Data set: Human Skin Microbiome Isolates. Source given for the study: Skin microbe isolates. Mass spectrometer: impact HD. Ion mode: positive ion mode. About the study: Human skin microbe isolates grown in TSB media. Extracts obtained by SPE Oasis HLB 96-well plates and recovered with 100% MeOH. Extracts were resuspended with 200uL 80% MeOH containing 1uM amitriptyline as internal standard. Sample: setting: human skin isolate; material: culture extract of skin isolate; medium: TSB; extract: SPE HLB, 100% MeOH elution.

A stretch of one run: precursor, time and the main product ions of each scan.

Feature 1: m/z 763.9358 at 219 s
70.032 ... 7%
86.066 ... 10%
120.055 ... 4%
126.029 ... 5%
183.130 ... 20%
184.132 ... 4%
188.084 ... 7%
189.068 ... 20%
195.094 ... 4%
197.111 ... 4%
211.127 ... 20%
212.131 ... 4%
229.136 ... 3%
263.125 ... 33%
264.128 ... 6%
308.186 ... 3%
360.184 ... 100%
361.187 ... 23%
362.189 ... 3%
382.167 ... 5%
658.866 ... 5%
698.385 ... 4%
707.392 ... 39%
707.894 ... 33%
708.393 ... 17%
708.896 ... 6%
751.437 ... 3%
763.936 ... 19%

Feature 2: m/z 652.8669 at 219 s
70.032 ... 14%
116.044 ... 39%
120.054 ... 14%
169.113 ... 57%
197.110 ... 19%
226.102 ... 20%
227.087 ... 24%
242.135 ... 12%
245.110 ... 20%
292.117 ... 17%
296.186 ... 16%
310.129 ... 40%
342.172 ... 48%
381.206 ... 57%
382.209 ... 13%
409.202 ... 100%
410.205 ... 25%
427.265 ... 19%
455.261 ... 47%
456.265 ... 15%
472.288 ... 14%
480.278 ... 22%
508.274 ... 71%
509.277 ... 22%
555.329 ... 13%
583.323 ... 68%
584.325 ... 27%
607.345 ... 20%

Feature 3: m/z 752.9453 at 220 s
70.032 ... 3%
86.066 ... 1%
126.030 ... 2%
169.112 ... 1%
183.129 ... 2%
189.068 ... 1%
195.094 ... 3%
197.110 ... 3%
211.127 ... 3%
263.126 ... 35%
264.129 ... 6%
296.185 ... 1%
308.186 ... 2%
360.184 ... 100%
361.187 ... 25%
362.190 ... 4%
409.238 ... 2%
459.255 ... 3%
460.263 ... 1%
523.813 ... 1%
524.313 ... 1%
537.301 ... 2%
620.341 ... 1%
638.352 ... 4%
639.353 ... 2%
650.388 ... 2%
733.426 ... 2%
751.438 ... 6%

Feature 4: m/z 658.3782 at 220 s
70.032 ... 14%
86.066 ... 8%
120.055 ... 11%
148.038 ... 5%
169.112 ... 8%
183.130 ... 9%
195.094 ... 8%
197.110 ... 6%
211.126 ... 9%
217.117 ... 10%
245.099 ... 100%
246.102 ... 12%
308.186 ... 6%
314.176 ... 6%
342.172 ... 24%
343.177 ... 5%
358.205 ... 8%
409.236 ... 5%
427.265 ... 11%
455.260 ... 23%
456.264 ... 7%
472.286 ... 11%
486.267 ... 6%
537.301 ... 5%
555.326 ... 6%
583.323 ... 37%
584.324 ... 14%
638.353 ... 8%

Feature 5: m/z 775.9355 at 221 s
86.066 ... 37%
120.055 ... 31%
129.077 ... 17%
155.059 ... 15%
166.065 ... 17%
185.145 ... 100%
186.105 ... 20%
186.149 ... 14%
189.068 ... 41%
205.079 ... 10%
213.143 ... 66%
223.091 ... 25%
254.136 ... 11%
263.125 ... 13%
299.196 ... 16%
301.104 ... 11%
342.192 ... 22%
353.210 ... 11%
370.168 ... 20%
372.143 ... 10%
412.285 ... 12%
446.270 ... 11%
452.281 ... 11%
611.355 ... 10%
668.378 ... 41%
669.380 ... 17%
774.413 ... 11%
775.934 ... 38%

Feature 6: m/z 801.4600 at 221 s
70.032 ... 11%
169.113 ... 74%
170.115 ... 7%
183.129 ... 34%
189.068 ... 9%
197.110 ... 16%
211.127 ... 35%
310.203 ... 7%
338.125 ... 51%
339.128 ... 10%
342.230 ... 69%
343.233 ... 13%
409.202 ... 60%
410.205 ... 13%
437.198 ... 100%
438.201 ... 26%
461.265 ... 7%
522.290 ... 7%
550.285 ... 34%
551.288 ... 12%
583.356 ... 8%
583.859 ... 7%
607.308 ... 15%
630.840 ... 7%
681.420 ... 13%
681.921 ... 11%
711.396 ... 8%
799.487 ... 12%

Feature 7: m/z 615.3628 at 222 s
70.032 ... 39%
86.066 ... 30%
101.043 ... 16%
116.044 ... 99%
120.054 ... 47%
169.113 ... 38%
183.130 ... 39%
195.095 ... 26%
197.109 ... 24%
211.127 ... 42%
217.117 ... 32%
226.102 ... 33%
227.087 ... 47%
245.114 ... 39%
296.186 ... 16%
308.186 ... 26%
314.176 ... 22%
342.172 ... 100%
343.175 ... 23%
358.205 ... 19%
409.237 ... 18%
427.266 ... 40%
455.261 ... 72%
456.264 ... 21%
472.287 ... 27%
537.300 ... 18%
583.324 ... 69%
584.325 ... 29%

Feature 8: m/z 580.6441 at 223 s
70.032 ... 46%
84.013 ... 12%
86.066 ... 67%
118.060 ... 28%
167.061 ... 19%
169.113 ... 100%
183.130 ... 14%
195.058 ... 23%
197.109 ... 22%
213.071 ... 15%
231.155 ... 33%
241.066 ... 13%
338.126 ... 19%
424.207 ... 25%
478.227 ... 17%
500.283 ... 24%

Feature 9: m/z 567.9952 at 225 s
70.032 ... 21%
86.066 ... 24%
118.060 ... 15%
169.113 ... 100%
170.116 ... 11%
183.130 ... 18%
195.058 ... 7%
197.110 ... 28%
211.127 ... 10%
231.155 ... 32%
241.067 ... 12%
310.202 ... 8%
338.126 ... 48%
339.128 ... 8%
388.736 ... 7%
404.721 ... 14%
405.220 ... 7%
409.202 ... 31%
410.205 ... 9%
437.197 ... 40%
438.200 ... 9%
447.265 ... 7%
461.266 ... 10%
496.802 ... 8%
510.799 ... 20%
511.301 ... 14%
550.286 ... 8%
559.327 ... 8%

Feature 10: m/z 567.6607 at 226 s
70.032 ... 27%
86.065 ... 30%
118.060 ... 14%
167.060 ... 6%
169.113 ... 100%
170.115 ... 11%
183.130 ... 20%
197.110 ... 28%
211.127 ... 8%
213.069 ... 7%
231.154 ... 28%
241.067 ... 11%
310.201 ... 7%
338.125 ... 36%
339.128 ... 6%
388.736 ... 7%
404.721 ... 15%
409.202 ... 31%
410.205 ... 8%
437.198 ... 42%
438.204 ... 11%
461.266 ... 8%
496.803 ... 7%
497.304 ... 6%
510.800 ... 15%
511.301 ... 12%
550.285 ... 8%
559.327 ... 7%

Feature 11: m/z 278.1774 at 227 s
84.049 ... 7%
91.024 ... 48%
103.026 ... 6%
105.042 ... 56%
115.027 ... 15%
117.043 ... 61%
118.047 ... 7%
129.045 ... 23%
141.046 ... 9%
155.063 ... 35%
178.058 ... 32%
179.065 ... 34%
190.059 ... 8%
191.067 ... 100%
192.072 ... 26%
193.082 ... 15%
203.068 ... 30%
204.075 ... 32%
205.083 ... 57%
206.087 ... 7%
217.084 ... 13%
218.092 ... 64%
219.095 ... 12%
231.101 ... 5%
233.117 ... 62%
234.120 ... 10%
251.068 ... 10%
278.178 ... 27%

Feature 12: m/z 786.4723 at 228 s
70.032 ... 21%
86.066 ... 51%
183.130 ... 54%
185.146 ... 12%
189.067 ... 14%
209.074 ... 13%
211.127 ... 53%
231.154 ... 100%
232.158 ... 10%
280.152 ... 25%
308.149 ... 17%
324.217 ... 26%
393.242 ... 42%
394.248 ... 11%
421.238 ... 31%
441.302 ... 67%
442.304 ... 17%
478.262 ... 39%
479.265 ... 13%
552.319 ... 21%
552.821 ... 15%
566.317 ... 32%
566.819 ... 20%
614.845 ... 24%
615.347 ... 20%
671.388 ... 18%
671.891 ... 14%
711.395 ... 10%

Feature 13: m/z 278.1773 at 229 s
84.050 ... 6%
91.024 ... 45%
105.042 ... 52%
115.028 ... 18%
117.043 ... 65%
118.046 ... 8%
129.045 ... 22%
141.046 ... 9%
153.047 ... 6%
155.063 ... 41%
178.058 ... 33%
179.065 ... 36%
180.069 ... 6%
190.059 ... 6%
191.066 ... 100%
192.072 ... 28%
193.082 ... 18%
203.068 ... 33%
204.075 ... 32%
205.083 ... 56%
206.087 ... 9%
217.084 ... 13%
218.092 ... 69%
219.095 ... 13%
233.116 ... 67%
234.120 ... 12%
251.066 ... 8%
278.177 ... 30%

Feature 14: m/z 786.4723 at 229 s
70.032 ... 32%
86.066 ... 49%
120.055 ... 14%
169.113 ... 13%
183.129 ... 68%
189.068 ... 52%
209.074 ... 13%
211.127 ... 64%
231.155 ... 100%
232.158 ... 17%
263.127 ... 21%
280.154 ... 21%
308.149 ... 15%
324.218 ... 29%
360.184 ... 26%
393.243 ... 46%
394.246 ... 13%
421.237 ... 37%
441.303 ... 57%
442.304 ... 17%
478.262 ... 36%
552.318 ... 17%
566.316 ... 21%
566.818 ... 18%
614.845 ... 20%
615.343 ... 17%
671.392 ... 14%
671.890 ... 13%

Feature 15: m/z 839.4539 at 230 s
169.113 ... 23%
197.110 ... 7%
199.090 ... 7%
227.087 ... 25%
263.128 ... 13%
268.189 ... 6%
292.117 ... 6%
296.185 ... 9%
310.129 ... 19%
340.178 ... 12%
342.173 ... 10%
381.206 ... 33%
382.210 ... 7%
409.202 ... 85%
410.205 ... 19%
455.261 ... 15%
480.278 ... 24%
481.281 ... 7%
489.234 ... 31%
490.238 ... 8%
508.273 ... 100%
509.277 ... 30%
583.323 ... 53%
584.325 ... 20%
607.344 ... 39%
608.347 ... 15%
682.392 ... 7%
809.421 ... 12%

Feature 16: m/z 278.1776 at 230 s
84.049 ... 9%
91.024 ... 55%
105.041 ... 63%
115.027 ... 14%
117.043 ... 67%
129.045 ... 23%
141.046 ... 11%
155.063 ... 40%
178.058 ... 30%
179.065 ... 39%
180.069 ... 9%
190.058 ... 7%
191.066 ... 100%
192.073 ... 26%
193.081 ... 17%
203.067 ... 32%
204.075 ... 32%
205.082 ... 52%
206.086 ... 10%
217.084 ... 14%
218.091 ... 73%
219.094 ... 11%
233.055 ... 10%
233.116 ... 63%
234.120 ... 13%
251.066 ... 33%
252.070 ... 9%
278.177 ... 32%

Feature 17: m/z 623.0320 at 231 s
189.068 ... 14%
269.925 ... 5%
289.932 ... 6%
290.915 ... 4%
291.926 ... 4%
311.937 ... 4%
329.950 ... 4%
331.944 ... 12%
351.952 ... 8%
353.946 ... 5%
373.955 ... 5%
393.964 ... 24%
395.958 ... 4%
413.971 ... 16%
415.967 ... 14%
455.982 ... 19%
457.979 ... 6%
475.990 ... 22%
477.985 ... 38%
540.004 ... 97%
541.006 ... 9%
558.015 ... 32%
623.031 ... 100%

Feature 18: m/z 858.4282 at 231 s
70.032 ... 11%
86.066 ... 13%
120.054 ... 11%
169.112 ... 33%
183.129 ... 13%
189.067 ... 29%
197.110 ... 10%
211.128 ... 14%
227.087 ... 9%
231.154 ... 16%
263.126 ... 16%
324.215 ... 11%
338.126 ... 10%
355.106 ... 11%
360.185 ... 18%
409.202 ... 35%
410.205 ... 10%
437.199 ... 26%
441.301 ... 12%
454.181 ... 11%
508.274 ... 18%
550.280 ... 15%
555.253 ... 8%
583.321 ... 9%
727.355 ... 9%
727.857 ... 13%
855.950 ... 8%
858.426 ... 100%

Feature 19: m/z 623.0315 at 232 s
125.965 ... 4%
171.055 ... 4%
189.068 ... 16%
269.923 ... 5%
287.936 ... 5%
289.932 ... 8%
290.914 ... 5%
291.927 ... 4%
329.948 ... 5%
331.945 ... 13%
349.956 ... 4%
351.952 ... 9%
353.947 ... 5%
373.957 ... 5%
391.968 ... 4%
393.964 ... 26%
395.959 ... 5%
413.971 ... 14%
415.967 ... 16%
455.983 ... 20%
457.979 ... 6%
475.990 ... 25%
477.985 ... 41%
478.982 ... 4%
540.004 ... 100%
541.006 ... 10%
558.015 ... 34%
623.032 ... 90%

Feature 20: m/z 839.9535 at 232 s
70.032 ... 10%
120.054 ... 11%
169.113 ... 36%
171.056 ... 11%
183.131 ... 10%
189.067 ... 28%
197.110 ... 11%
227.087 ... 24%
229.138 ... 9%
263.126 ... 20%
310.125 ... 19%
340.176 ... 15%
341.177 ... 9%
342.173 ... 10%
360.183 ... 14%
381.206 ... 33%
409.202 ... 92%
410.205 ... 17%
437.201 ... 13%
455.261 ... 15%
480.280 ... 26%
489.234 ... 21%
508.273 ... 100%
509.275 ... 30%
583.323 ... 39%
584.319 ... 20%
607.343 ... 31%
608.351 ... 11%

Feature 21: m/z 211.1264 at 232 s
70.031 ... 50%
71.035 ... 8%
72.012 ... 8%
86.066 ... 44%
98.031 ... 69%
110.032 ... 8%
112.001 ... 7%
114.063 ... 32%
116.986 ... 6%
122.996 ... 7%
127.061 ... 10%
130.975 ... 10%
137.048 ... 7%
138.104 ... 81%
139.107 ... 8%
140.022 ... 6%
140.121 ... 7%
153.045 ... 15%
154.051 ... 100%
155.055 ... 12%
155.135 ... 7%
166.101 ... 9%
167.035 ... 7%
183.130 ... 34%
185.056 ... 6%
194.097 ... 15%
209.107 ... 7%
211.126 ... 77%

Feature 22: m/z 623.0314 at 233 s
125.966 ... 4%
189.068 ... 10%
269.924 ... 4%
287.935 ... 4%
289.931 ... 7%
290.916 ... 5%
291.926 ... 4%
311.937 ... 4%
329.948 ... 4%
331.944 ... 12%
333.940 ... 5%
351.950 ... 8%
353.948 ... 5%
373.956 ... 5%
393.964 ... 24%
395.959 ... 4%
413.971 ... 15%
415.967 ... 14%
455.982 ... 21%
457.980 ... 6%
475.990 ... 23%
477.986 ... 39%
540.004 ... 100%
541.007 ... 11%
558.015 ... 33%
559.016 ... 4%
623.032 ... 92%

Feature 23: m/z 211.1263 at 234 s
70.032 ... 65%
72.010 ... 5%
86.067 ... 37%
87.068 ... 6%
98.031 ... 61%
113.008 ... 7%
114.064 ... 38%
122.998 ... 6%
130.976 ... 6%
138.104 ... 70%
148.993 ... 6%
153.041 ... 12%
154.051 ... 100%
155.065 ... 7%
155.132 ... 11%
166.103 ... 6%
167.038 ... 6%
183.129 ... 39%
184.131 ... 6%
185.048 ... 6%
188.024 ... 7%
194.097 ... 6%
209.110 ... 6%
211.126 ... 79%

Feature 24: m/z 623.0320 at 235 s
125.966 ... 4%
189.068 ... 5%
269.923 ... 5%
287.936 ... 5%
289.930 ... 7%
290.915 ... 5%
291.927 ... 4%
311.937 ... 4%
329.948 ... 4%
331.944 ... 15%
333.939 ... 5%
351.951 ... 10%
353.948 ... 5%
373.958 ... 4%
393.964 ... 24%
395.961 ... 4%
413.971 ... 15%
415.966 ... 14%
455.983 ... 21%
457.977 ... 6%
475.990 ... 24%
477.985 ... 38%
540.004 ... 100%
541.007 ... 9%
558.014 ... 34%
623.031 ... 89%

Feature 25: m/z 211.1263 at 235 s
70.032 ... 53%
71.035 ... 6%
72.011 ... 8%
86.066 ... 24%
98.030 ... 55%
100.047 ... 4%
110.036 ... 5%
112.000 ... 7%
114.064 ... 40%
122.998 ... 8%
126.056 ... 4%
130.974 ... 13%
134.998 ... 6%
138.104 ... 77%
139.110 ... 6%
140.117 ... 5%
148.994 ... 5%
153.044 ... 10%
154.051 ... 100%
155.056 ... 9%
155.132 ... 19%
167.039 ... 7%
183.128 ... 34%
184.135 ... 4%
209.112 ... 6%
211.126 ... 87%

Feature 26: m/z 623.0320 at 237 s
125.966 ... 4%
171.056 ... 4%
189.068 ... 18%
269.925 ... 5%
287.937 ... 5%
289.931 ... 8%
290.915 ... 4%
291.927 ... 4%
311.936 ... 4%
329.949 ... 5%
331.945 ... 12%
333.940 ... 5%
351.951 ... 11%
353.947 ... 6%
373.957 ... 4%
393.964 ... 24%
395.958 ... 6%
413.970 ... 15%
415.966 ... 15%
455.982 ... 21%
457.977 ... 6%
475.990 ... 24%
477.986 ... 41%
478.982 ... 4%
540.004 ... 100%
541.007 ... 10%
558.015 ... 33%
623.031 ... 88%

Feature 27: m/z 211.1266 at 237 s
70.032 ... 66%
71.037 ... 5%
72.012 ... 10%
84.050 ... 7%
86.066 ... 26%
92.990 ... 4%
98.031 ... 59%
109.050 ... 4%
110.032 ... 6%
112.963 ... 5%
114.064 ... 36%
122.999 ... 9%
127.061 ... 5%
130.976 ... 9%
137.047 ... 12%
138.104 ... 50%
140.024 ... 5%
148.989 ... 6%
153.043 ... 16%
154.052 ... 92%
155.057 ... 12%
155.133 ... 22%
163.100 ... 4%
166.098 ... 4%
167.038 ... 4%
183.129 ... 20%
194.098 ... 5%
211.127 ... 100%

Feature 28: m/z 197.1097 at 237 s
70.033 ... 40%
71.035 ... 6%
72.047 ... 14%
81.001 ... 3%
92.990 ... 3%
98.031 ... 43%
98.946 ... 12%
100.046 ... 15%
111.998 ... 3%
122.056 ... 3%
124.086 ... 51%
125.045 ... 3%
126.053 ... 8%
132.934 ... 4%
137.048 ... 4%
141.114 ... 13%
152.084 ... 6%
153.044 ... 22%
154.051 ... 100%
155.058 ... 4%
169.112 ... 29%
180.081 ... 8%
195.093 ... 5%
197.110 ... 31%

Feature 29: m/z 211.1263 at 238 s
70.032 ... 84%
72.012 ... 11%
86.065 ... 27%
98.031 ... 86%
109.063 ... 6%
110.036 ... 6%
113.004 ... 6%
114.064 ... 46%
125.043 ... 5%
126.053 ... 6%
127.059 ... 7%
130.978 ... 7%
137.046 ... 10%
138.104 ... 96%
139.105 ... 8%
148.988 ... 7%
153.043 ... 13%
154.051 ... 100%
155.055 ... 7%
155.132 ... 14%
165.058 ... 5%
166.100 ... 10%
168.032 ... 5%
169.073 ... 5%
183.129 ... 50%
194.099 ... 9%
209.113 ... 6%
211.126 ... 75%

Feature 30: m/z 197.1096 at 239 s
70.031 ... 46%
72.048 ... 15%
98.032 ... 37%
98.947 ... 7%
99.066 ... 3%
100.047 ... 12%
110.031 ... 4%
124.086 ... 32%
124.992 ... 6%
126.016 ... 4%
130.975 ... 7%
134.068 ... 3%
137.046 ... 4%
141.115 ... 16%
152.083 ... 7%
153.044 ... 15%
154.051 ... 100%
155.055 ... 10%
169.111 ... 26%
180.080 ... 3%
195.092 ... 4%
197.110 ... 44%
